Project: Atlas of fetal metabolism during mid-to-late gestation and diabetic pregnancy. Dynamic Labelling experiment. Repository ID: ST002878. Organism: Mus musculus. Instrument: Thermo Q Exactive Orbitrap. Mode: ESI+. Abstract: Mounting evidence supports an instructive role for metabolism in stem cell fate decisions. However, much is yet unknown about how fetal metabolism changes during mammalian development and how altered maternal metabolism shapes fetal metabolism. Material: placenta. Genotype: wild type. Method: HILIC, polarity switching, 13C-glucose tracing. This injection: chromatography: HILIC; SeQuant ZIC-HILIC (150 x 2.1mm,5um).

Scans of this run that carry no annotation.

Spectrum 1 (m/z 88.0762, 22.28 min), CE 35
Peak	M/Z	RA
1	53.9035	1
2	70.0658	23
3	88.0762	100

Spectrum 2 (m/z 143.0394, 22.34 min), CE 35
Peak	M/Z	RA
1	97.0080	19
2	102.0133	7
3	120.0238	100
4	143.0396	80

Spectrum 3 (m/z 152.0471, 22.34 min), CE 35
Peak	M/Z	RA
1	51.8381	6
2	52.8016	7
3	55.1400	6
4	55.4584	6
5	58.0659	21
6	58.8244	7
7	59.0736	15
8	97.3867	7
9	119.1803	8
10	152.0473	100

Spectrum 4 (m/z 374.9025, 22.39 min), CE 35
Peak	M/Z	RA
1	50.8549	49
2	73.7054	53
3	86.9090	72
4	91.2382	69
5	187.3800	62
6	203.4612	63
7	338.8828	100
8	345.5179	62

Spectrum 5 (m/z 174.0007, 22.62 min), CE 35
Peak	M/Z	RA
1	52.6045	24
2	53.1896	22
3	55.8139	27
4	67.6377	24
5	109.2499	28
6	115.0031	28
7	128.5198	30
8	174.0011	100

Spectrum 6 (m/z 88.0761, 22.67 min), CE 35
Peak	M/Z	RA
1	55.0260	1
2	70.0658	29
3	88.0762	100

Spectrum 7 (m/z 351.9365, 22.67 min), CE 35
Peak	M/Z	RA
1	58.1654	68
2	58.2000	75
3	66.2941	82
4	104.6295	80
5	157.8044	82
6	199.1757	88
7	212.2988	92
8	307.1616	100

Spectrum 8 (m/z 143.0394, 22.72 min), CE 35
Peak	M/Z	RA
1	97.0081	10
2	102.0131	5
3	120.0237	100
4	143.0395	70

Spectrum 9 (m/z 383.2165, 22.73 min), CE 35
Peak	M/Z	RA
1	77.0590	3
2	165.1390	7
3	193.1335	100
4	313.1758	9

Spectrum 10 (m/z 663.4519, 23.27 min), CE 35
Peak	M/Z	RA
1	55.0296	5
2	57.0707	5
3	327.0781	12
4	383.1407	40
5	439.2034	95
6	495.2657	100
7	551.3309	5

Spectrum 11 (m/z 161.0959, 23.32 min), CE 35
Peak	M/Z	RA
1	50.1841	66
2	52.6768	73
3	62.6738	79
4	70.3359	66
5	72.0458	73
6	89.5915	75
7	98.5667	78
8	102.0918	93
9	118.7825	76
10	125.7083	100
11	131.5249	75
12	136.7862	75

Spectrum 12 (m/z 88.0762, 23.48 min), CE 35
Peak	M/Z	RA
1	70.0658	27
2	74.9392	1
3	88.0762	100

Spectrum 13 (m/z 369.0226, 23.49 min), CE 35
Peak	M/Z	RA
1	137.9060	7
2	154.0777	53
3	196.9347	10
4	214.9456	13
5	232.9550	5
6	255.9736	15
7	255.9971	3
8	272.9648	5
9	274.9822	13
10	313.9920	4
11	316.0074	11
12	324.3264	22
13	369.0234	100

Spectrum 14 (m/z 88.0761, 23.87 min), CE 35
Peak	M/Z	RA
1	70.0658	24
2	70.4215	1
3	88.0762	100

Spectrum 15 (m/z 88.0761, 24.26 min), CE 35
Peak	M/Z	RA
1	53.9681	1
2	70.0658	26
3	88.0762	100

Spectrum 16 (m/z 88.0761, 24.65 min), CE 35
Peak	M/Z	RA
1	70.0658	26
2	76.9516	1
3	79.0689	1
4	82.0851	1
5	88.0762	100

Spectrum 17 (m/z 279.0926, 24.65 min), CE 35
Peak	M/Z	RA
1	78.0655	3
2	149.0233	19
3	219.0566	31
4	223.0758	3
5	279.0933	100

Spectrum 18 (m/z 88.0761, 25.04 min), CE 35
Peak	M/Z	RA
1	56.1862	1
2	70.0658	26
3	72.5783	1
4	73.4665	1
5	88.0762	100

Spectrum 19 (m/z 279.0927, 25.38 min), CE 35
Peak	M/Z	RA
1	60.9143	3
2	68.0459	2
3	69.9225	2
4	89.9214	3
5	92.9051	3
6	149.0236	24
7	219.0573	31
8	279.0934	100

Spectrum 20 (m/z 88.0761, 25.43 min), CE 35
Peak	M/Z	RA
1	53.0561	1
2	68.9967	1
3	70.0658	23
4	88.0762	100

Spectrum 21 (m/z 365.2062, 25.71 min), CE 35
Peak	M/Z	RA
1	103.0394	5
2	193.1337	100
3	239.1393	4

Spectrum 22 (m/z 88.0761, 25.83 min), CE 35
Peak	M/Z	RA
1	55.9912	1
2	70.0658	24
3	88.0762	100

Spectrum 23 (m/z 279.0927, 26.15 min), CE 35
Peak	M/Z	RA
1	59.9537	3
2	149.0235	22
3	202.9268	5
4	219.0573	36
5	279.0932	100

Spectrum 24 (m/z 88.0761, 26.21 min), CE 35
Peak	M/Z	RA
1	70.0658	22
2	88.0762	100

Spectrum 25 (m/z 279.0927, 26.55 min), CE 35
Peak	M/Z	RA
1	113.9137	4
2	149.0237	22
3	156.1148	3
4	162.1435	3
5	175.1403	3
6	219.0574	39
7	268.2890	3
8	279.0932	100

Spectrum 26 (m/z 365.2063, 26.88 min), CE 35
Peak	M/Z	RA
1	103.0394	4
2	165.1389	3
3	193.1336	100
4	239.1412	6
5	273.1876	3
6	279.2754	3
7	295.1680	3

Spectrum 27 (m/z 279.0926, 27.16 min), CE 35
Peak	M/Z	RA
1	55.0153	3
2	93.8630	4
3	134.9237	3
4	149.0232	23
5	219.0569	35
6	256.8096	4
7	279.0934	100

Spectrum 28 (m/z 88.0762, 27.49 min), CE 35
Peak	M/Z	RA
1	56.0025	1
2	70.0658	26
3	77.9794	1
4	88.0762	100

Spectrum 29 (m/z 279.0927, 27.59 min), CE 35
Peak	M/Z	RA
1	65.0600	3
2	72.1057	3
3	114.8919	3
4	149.0235	18
5	219.0566	29
6	223.0762	4
7	259.9170	4
8	279.0932	100

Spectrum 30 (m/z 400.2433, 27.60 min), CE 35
Peak	M/Z	RA
1	52.7888	5
2	52.9935	4
3	59.4806	5
4	67.2883	7
5	78.3228	6
6	84.1509	5
7	91.2337	7
8	91.2387	8
9	100.3232	6
10	133.5140	7
11	145.0860	7
12	193.1336	100

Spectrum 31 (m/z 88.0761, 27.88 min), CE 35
Peak	M/Z	RA
1	61.0845	1
2	70.0658	27
3	88.0762	100

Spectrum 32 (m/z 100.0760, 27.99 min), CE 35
Peak	M/Z	RA
1	83.0606	4
2	83.0862	8
3	92.0639	4
4	100.0761	100
